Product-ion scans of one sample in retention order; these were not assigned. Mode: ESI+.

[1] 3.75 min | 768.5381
393.2863 60
376.2598 100
302.1873 6
275.1758 4
209.1289 6
57.0708 15

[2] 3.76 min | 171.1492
171.1493 100
148.0184 9
144.9659 3
130.0081 3
97.0083 6
89.0716 58
83.0863 15
72.0452 54
69.0708 5
55.0552 11

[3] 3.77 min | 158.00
139.0183 5
125.0029 100
106.9925 29
97.0082 48
78.9978 15

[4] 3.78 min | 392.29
168.0377 7
167.0336 16
150.0267 49
149.0235 100
121.0288 5
72.0896 5
71.0863 18
57.0708 13

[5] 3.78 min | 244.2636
244.2637 100
137.9982 1
106.0639 1
85.1017 4
71.0863 9
69.0707 1
67.0108 1
62.0609 14
57.0708 15

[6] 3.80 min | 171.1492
171.1493 100
148.0183 7
130.0083 3
126.9555 3
97.0082 6
89.0716 62
83.0862 15
72.0452 56
69.0706 6
55.0551 10

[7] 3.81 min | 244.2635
244.2638 100
85.1019 4
71.0863 8
62.0609 16
57.0708 14

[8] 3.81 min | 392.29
168.0374 8
167.0342 16
150.0269 51
149.0235 100
72.0896 4
71.0864 17
57.0707 14

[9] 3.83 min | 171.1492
171.1494 100
148.0184 7
130.0088 5
126.9559 5
97.0084 6
89.0716 60
83.0863 17
72.0452 55
69.0707 5
55.0551 10

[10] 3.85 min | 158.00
139.0181 4
125.0029 100
106.9925 27
97.0082 49
78.9978 15

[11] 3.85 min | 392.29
280.1629 5
168.0368 7
167.0340 17
150.0269 51
149.0236 100
72.0895 5
71.0863 17
57.0708 12

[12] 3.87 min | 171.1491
171.1494 100
148.0184 6
130.0081 4
120.0238 3
97.0082 5
89.0716 61
83.0863 13
72.0452 56
69.0707 4
55.0552 9

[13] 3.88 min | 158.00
139.0184 5
125.0028 100
106.9924 29
97.0082 49
78.9978 15

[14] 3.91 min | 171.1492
171.1494 100
148.0182 6
126.9557 3
97.0082 7
89.0716 54
83.0863 15
72.0452 53
69.0706 4
67.0812 3
55.0551 10

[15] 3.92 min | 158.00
139.0182 5
125.0028 100
106.9925 29
97.0082 49
78.9978 14

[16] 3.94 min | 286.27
268.2638 100
100.0761 9
86.0608 37
71.0863 6
65.9456 12
58.0659 7
57.0707 10

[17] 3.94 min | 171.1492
171.1493 100
148.0188 6
144.9660 3
130.0082 3
97.0081 7
89.0716 59
83.0863 13
72.0452 53
69.0706 3
55.0551 10

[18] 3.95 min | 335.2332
335.2332 40
190.1591 56
176.1436 100
161.1203 6
134.0966 11
121.0890 11

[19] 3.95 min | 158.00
139.0183 5
125.0029 100
106.9925 27
97.0082 48
78.9978 14

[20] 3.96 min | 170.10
170.0966 100
146.9800 4
146.9615 25
128.9710 2
128.9510 28
93.0579 21
92.0501 14
88.9690 4
70.9586 2
55.9353 4

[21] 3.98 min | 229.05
229.0507 100
155.1441 4
95.0862 5
71.0860 4
65.9593 4
55.0551 6

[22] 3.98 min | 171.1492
171.1493 100
148.0186 7
97.0082 5
94.0610 4
93.0580 4
89.0716 58
83.0862 16
72.0452 56
69.0705 3
55.0551 10

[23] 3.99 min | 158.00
139.0184 5
125.0029 100
106.9925 26
97.0082 47
78.9978 15

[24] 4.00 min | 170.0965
170.0966 100
153.0699 1
146.9807 2
146.9615 10
128.9510 11
93.0579 20
92.0501 14
88.9689 1
65.0394 1
55.9353 2

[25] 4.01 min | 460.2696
460.2697 43
415.2117 35
135.0806 19
119.0859 100
107.0861 16
100.1128 5
91.0548 5
69.0343 4

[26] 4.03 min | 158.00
139.0182 4
125.0028 100
106.9924 28
97.0082 49
78.9977 14

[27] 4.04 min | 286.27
268.2637 100
100.0763 19
86.0607 14
57.0707 4

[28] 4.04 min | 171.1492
171.1494 100
148.0187 8
126.9558 4
97.0083 4
89.0716 57
88.9531 3
83.0862 14
72.0452 50
69.0705 4
55.0551 11

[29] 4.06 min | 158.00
139.0183 5
125.0028 100
106.9924 28
97.0082 50
78.9978 15

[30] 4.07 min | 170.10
170.0965 100
146.9801 4
146.9615 22
128.9713 1
128.9510 25
93.0579 22
92.0501 13
88.9691 3
65.9496 2
55.9353 4

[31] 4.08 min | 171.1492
171.1493 100
148.0184 5
130.0081 3
97.0082 7
94.0612 3
89.0716 61
83.0863 14
72.0452 59
69.0706 3
55.0551 11

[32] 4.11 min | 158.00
139.0182 5
125.0028 100
106.9924 28
97.0082 49
78.9977 14

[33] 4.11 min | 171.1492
171.1494 100
148.0189 6
130.0082 3
97.0081 6
94.0613 3
89.0716 60
83.0863 14
72.0452 57
69.0705 4
55.0552 9

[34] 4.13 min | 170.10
170.0965 100
146.9799 4
146.9615 26
128.9510 29
114.9715 2
93.0579 19
92.0501 13
88.9691 4
70.9585 2
55.9353 7

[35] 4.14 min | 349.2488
349.2486 29
190.1592 100
148.1120 7
134.0966 24
122.0967 5

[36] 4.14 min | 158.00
139.0183 5
125.0028 100
106.9924 28
97.0082 48
78.9978 15

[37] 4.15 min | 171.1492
171.1494 100
148.0185 6
144.9660 4
130.0081 3
97.0083 6
89.0716 59
83.0862 15
72.0452 60
65.9496 3
55.0552 11

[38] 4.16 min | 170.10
170.0965 100
146.9615 32
128.9712 2
128.9510 31
114.9718 2
93.0579 23
92.0501 15
88.9692 4
55.9353 7

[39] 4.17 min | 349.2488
349.2491 29
190.1592 100
148.1122 8
134.0966 22

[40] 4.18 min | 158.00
139.0183 5
125.0028 100
106.9925 27
97.0082 50
78.9977 13

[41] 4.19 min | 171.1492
171.1494 100
148.0185 7
144.9663 3
130.0081 3
97.0084 4
89.0716 59
83.0863 14
72.0452 57
69.0707 3
55.0551 9

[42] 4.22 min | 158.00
139.0183 5
125.0028 100
106.9924 28
97.0082 50
78.9978 15

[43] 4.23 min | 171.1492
171.1493 100
148.0186 6
130.0083 3
97.0081 5
89.0716 60
83.0862 15
72.0452 56
69.0706 3
55.0551 9

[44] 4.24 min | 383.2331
383.2332 79
224.1434 100
209.1202 5
190.1591 80
146.0964 18
134.0964 17
131.0732 4
120.0810 11

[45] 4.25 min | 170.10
170.0965 100
146.9802 4
146.9615 26
128.9713 2
128.9511 29
93.0579 19
92.0502 12
88.9690 4
55.9353 6

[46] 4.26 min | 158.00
139.0182 6
125.0028 100
106.9924 28
97.0082 50
78.9978 14

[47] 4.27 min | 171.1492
171.1493 100
148.0184 4
130.0082 3
97.0081 5
89.0716 58
88.9531 3
83.0862 13
72.0452 56
65.9484 5
55.0552 11

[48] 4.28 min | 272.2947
272.2950 100
85.1015 1
71.0861 6
62.0609 10
57.0708 10

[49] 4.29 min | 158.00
139.0183 4
125.0028 100
106.9925 28
97.0082 52
78.9978 13

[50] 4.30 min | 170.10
170.0965 100
146.9805 4
146.9615 24
128.9713 2
128.9510 30
114.9719 2
93.0579 22
92.0501 13
88.9691 3
55.9353 6

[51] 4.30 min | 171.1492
171.1493 100
148.0187 6
144.9661 3
130.0082 3
97.0081 5
89.0716 63
83.0862 15
72.0452 56
55.0551 9

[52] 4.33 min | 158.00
139.0183 5
125.0029 100
106.9925 27
97.0082 50
78.9978 16

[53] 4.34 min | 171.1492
171.1493 100
148.0186 5
144.9663 2
126.9555 3
97.0081 3
89.0716 58
83.0862 14
72.0452 55
69.0707 2
55.0552 10

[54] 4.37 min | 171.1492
171.1493 100
148.0185 5
97.0080 4
89.0716 58
83.0863 14
72.0452 52
69.0706 3
55.0551 9

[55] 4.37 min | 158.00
139.0184 5
125.0028 100
106.9925 27
97.0082 49
78.9978 15

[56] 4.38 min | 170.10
170.0965 100
146.9799 3
146.9615 23
128.9711 1
128.9510 26
93.0579 21
92.0501 13
88.9689 4
55.9353 5

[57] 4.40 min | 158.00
139.0184 5
125.0028 100
106.9925 30
97.0082 52
78.9978 14

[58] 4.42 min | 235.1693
235.1695 100
179.1067 14
123.0443 1
57.0708 23

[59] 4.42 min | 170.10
170.0966 100
146.9803 3
146.9615 22
128.9717 1
128.9510 26
114.9713 1
93.0579 22
92.0501 12
88.9693 3
55.9353 5

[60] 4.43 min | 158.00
125.0028 100
106.9925 26
97.0082 50
78.9978 15

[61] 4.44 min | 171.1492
171.1493 100
148.0188 4
97.0080 5
89.0716 63
87.0450 6
83.0862 16
72.0452 57
57.0706 4
55.0551 11

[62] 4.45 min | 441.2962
441.2965 98
328.2137 17
314.1969 22
228.1592 32
214.1441 32
200.1650 19
196.1331 5
186.1494 15
100.1126 100
86.0971 91

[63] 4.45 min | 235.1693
235.1695 100
217.1954 1
179.1069 11
93.0702 1
65.9495 1
65.9456 5
57.0708 19

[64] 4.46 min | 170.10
170.0966 100
160.9772 1
146.9816 3
146.9615 21
128.9713 2
128.9510 25
93.0579 23
92.0501 14
88.9692 3
55.9353 5

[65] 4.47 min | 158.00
125.0028 100
106.9924 27
97.0082 48
78.9977 14

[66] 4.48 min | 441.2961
441.2964 100
328.2121 22
314.1960 15
228.1595 33
214.1438 40
200.1647 18
196.1334 8
186.1493 17
100.1126 100
86.0971 92

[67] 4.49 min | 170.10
170.0965 100
160.9768 2
146.9817 3
146.9615 20
128.9510 21
93.0579 20
92.0501 13
88.9692 3
65.0394 1
55.9353 4

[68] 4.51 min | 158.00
139.0183 5
125.0029 100
106.9925 26
97.0082 49
78.9977 13

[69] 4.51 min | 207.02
184.0017 29
175.0426 5
165.9915 5
143.0164 57
133.9749 57
119.0160 4
116.9724 32
115.9645 100
115.0219 9
55.0188 56

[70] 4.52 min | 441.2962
441.2966 100
328.2111 19
314.1961 14
228.1598 29
214.1438 34
210.1488 7
200.1647 14
186.1490 17
100.1126 91
86.0972 72

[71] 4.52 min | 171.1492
171.1493 100
148.0190 4
130.0080 2
97.0084 4
94.0611 2
89.0716 52
83.0863 14
72.0452 49
55.0551 8

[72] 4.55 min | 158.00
139.0182 4
125.0028 100
106.9924 25
97.0082 48
78.9978 13

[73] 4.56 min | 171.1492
171.1494 100
148.0187 4
97.0081 3
89.0716 61
88.9532 2
83.0863 17
72.0452 61
69.0707 3
55.0552 10

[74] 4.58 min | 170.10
170.0965 100
146.9805 3
146.9615 18
128.9510 19
114.9715 1
93.0579 23
92.0501 15
88.9691 3
55.9352 4

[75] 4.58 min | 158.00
139.0183 5
125.0029 100
106.9925 27
102.0918 4
97.0082 50
78.9978 14

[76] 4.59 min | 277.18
277.1802 100
235.1695 52
179.1069 11
57.0708 23

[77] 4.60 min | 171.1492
171.1494 100
148.0189 5
97.0080 3
94.0612 3
89.0716 58
83.0863 13
72.0452 54
69.0705 3
55.0551 10

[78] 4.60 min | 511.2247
511.2250 100
433.1799 8
393.1463 22
275.0668 4
215.0476 13
119.0859 74
101.0604 4
91.0549 52
83.0498 17

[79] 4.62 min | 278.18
278.1835 100
236.1728 43
235.1693 5
213.9227 5
180.1106 6
179.1067 4
65.9474 8
58.0742 6
57.0708 20

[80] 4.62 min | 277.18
277.1802 100
235.1694 50
219.1378 2
179.1068 12
123.0442 2
57.0708 22

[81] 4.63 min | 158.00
125.0028 100
106.9925 29
102.0916 4
97.0082 51
78.9978 15

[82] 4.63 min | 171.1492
171.1493 100
148.0183 5
97.0081 4
93.0578 3
89.0716 60
83.0863 14
72.0452 56
69.0705 3
55.0551 11

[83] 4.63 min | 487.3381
487.3398 11
228.1597 52
214.1441 77
200.1649 16
186.1492 24
100.1127 71
86.0972 100

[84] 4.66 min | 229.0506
229.0508 100
88.0763 2
76.9202 2
60.0453 4

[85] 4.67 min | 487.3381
487.3379 13
228.1596 73
214.1437 74
200.1642 21
186.1489 19
100.1126 100
86.0971 90

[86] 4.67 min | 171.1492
171.1494 100
148.0190 4
144.9661 2
97.0083 3
89.0716 55
83.0863 14
72.0452 51
69.0707 2
55.0551 11

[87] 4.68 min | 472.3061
472.3061 100
454.2955 39
342.1691 10
316.1544 13
274.1075 43
256.0973 8
248.0917 15
230.0813 16
228.1021 14
202.0866 19

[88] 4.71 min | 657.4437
657.4443 100
499.3008 8
399.2496 8
214.1440 34
196.1335 55
186.1488 9
186.1129 17
168.1021 20
86.0972 82
58.0660 30

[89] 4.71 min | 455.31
455.3120 57
328.2123 19
228.1598 35
210.1492 8
200.1648 22
100.1127 100

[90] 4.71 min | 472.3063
472.3063 100
454.2956 40
342.1717 8
316.1549 8
274.1075 39
248.0920 19
230.0812 14
228.1022 13
202.0865 17
123.1170 9

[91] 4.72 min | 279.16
149.0235 100
95.0862 10
81.0706 11
67.0551 12
57.0708 18

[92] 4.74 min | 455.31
455.3119 57
328.2121 17
228.1597 37
210.1490 7
200.1648 20
100.1127 100

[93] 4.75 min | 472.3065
472.3061 100
455.3112 9
454.2954 43
316.1542 9
274.1076 50
248.0922 18
230.0816 13
228.1019 14
202.0862 17
100.1126 13

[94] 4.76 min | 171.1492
171.1493 100
148.0183 3
93.0579 2
89.0716 57
83.0863 15
72.0452 55
55.0552 9

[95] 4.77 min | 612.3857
612.3862 97
286.1645 12
214.1440 32
196.1335 61
186.1490 16
186.1126 17
168.1021 20
158.1178 8
86.0971 100
58.0660 40

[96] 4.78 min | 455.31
455.3120 61
328.2116 21
228.1597 32
210.1488 7
200.1647 18
100.1127 100

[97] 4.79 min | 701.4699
701.4695 36
684.4434 62
666.4310 7
230.1393 6
228.1598 37
210.1490 42
200.1646 20
130.0866 18
100.1126 100
88.0401 14

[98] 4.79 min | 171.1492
171.1493 100
148.0185 3
97.0080 3
94.0610 3
89.0716 57
83.0863 12
72.0452 57
55.0551 12

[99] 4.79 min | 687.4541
687.4551 51
670.4275 78
228.1602 23
216.1239 10
210.1490 90
198.1125 19
154.0866 11
100.1126 100
86.0969 15
70.0659 15

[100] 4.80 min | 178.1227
178.1228 100
121.0648 2
119.0495 38
91.0549 35
88.0222 8
59.0738 2
58.0660 19

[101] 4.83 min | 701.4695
701.4706 40
684.4441 57
228.1598 30
214.1445 7
210.1490 30
200.1649 18
130.0867 12
100.1126 100
88.0400 10
86.0972 16

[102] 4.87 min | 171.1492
171.1493 100
148.0185 3
94.0612 3
89.0716 58
83.0863 14
72.0452 53
69.0706 3
55.0551 9

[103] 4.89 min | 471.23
465.2122 24
449.2191 57
427.2221 17
234.1490 19
198.1493 95
170.1536 32
136.0759 21
100.1128 100
86.0972 51
69.0706 17

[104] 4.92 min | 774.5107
774.5113 18
547.3591 6
455.3118 6
328.2123 9
228.1596 49
200.1648 21
100.1127 100
69.0708 5

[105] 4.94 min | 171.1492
171.1493 100
94.0613 3
89.0716 57
83.0863 15
72.0452 60
69.0706 3
55.0552 12

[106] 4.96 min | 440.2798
440.2801 100
422.2687 32
310.1440 6
284.1284 6
282.1132 6
242.0811 57
216.0659 54
123.1172 7
95.0860 5
81.0707 7

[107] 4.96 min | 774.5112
774.5116 18
547.3594 5
455.3127 7
328.2122 7
228.1596 42
200.1647 18
100.1126 100

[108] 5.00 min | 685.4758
685.4753 100
228.1597 20
214.1440 19
210.1490 35
196.1334 30
168.1020 11
100.1126 52
86.0971 55
72.0816 18
58.0660 14

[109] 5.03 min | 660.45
643.4452 40
215.1477 11
214.1438 11
198.1397 8
197.1370 23
196.1335 27
186.1489 6
100.1126 8
87.1004 28
86.0972 100

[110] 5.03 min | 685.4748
685.4753 79
527.3337 6
427.2814 5
314.1959 9
214.1440 32
210.1491 4
196.1335 58
186.1492 13
100.1125 6
86.0972 100

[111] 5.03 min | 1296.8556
657.4444 100
640.4174 16
527.3333 12
427.2809 6
314.1967 4
214.1441 30
210.1491 5
196.1336 56
186.1492 11
100.1127 4

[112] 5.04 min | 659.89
659.8934 12
642.4236 55
215.1477 15
214.1441 19
198.1395 7
197.1370 27
196.1336 38
186.1490 9
87.1005 23
86.0972 100

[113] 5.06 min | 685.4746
685.4755 85
527.3339 7
427.2828 5
314.1968 7
214.1440 36
210.1492 6
196.1335 64
186.1492 14
100.1126 7
86.0972 100

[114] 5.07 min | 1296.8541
657.4443 100
640.4174 15
527.3339 11
427.2813 6
314.1965 4
214.1441 31
210.1492 6
196.1336 55
186.1491 11
100.1127 5

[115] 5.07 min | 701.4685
701.4705 15
640.4173 84
527.3340 8
228.1597 12
214.1440 36
210.1489 16
196.1334 68
186.1494 10
100.1126 40
86.0972 100

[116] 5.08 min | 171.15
171.1494 100
94.0612 2
89.0717 59
83.0863 14
72.0452 53
69.0707 3
55.0551 9

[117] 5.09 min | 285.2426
285.2428 100
109.1016 6
95.0862 12
85.1020 11
81.0707 8
71.0864 18
69.0708 6
67.0551 5
57.0708 23
57.0345 9

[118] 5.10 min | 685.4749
685.4757 100
527.3334 7
427.2812 6
314.1966 7
214.1440 32
210.1490 4
196.1335 56
186.1492 12
100.1126 8
86.0972 89

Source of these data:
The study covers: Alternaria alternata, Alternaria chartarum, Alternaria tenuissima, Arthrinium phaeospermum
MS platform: Q Exactive Plus
Preparation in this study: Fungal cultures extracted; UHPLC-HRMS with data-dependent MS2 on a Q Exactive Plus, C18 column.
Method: UHPLC-HRMS ddMS2 C18 Q Exactive Plus
Title: environmental fungi dataset 01
Accession: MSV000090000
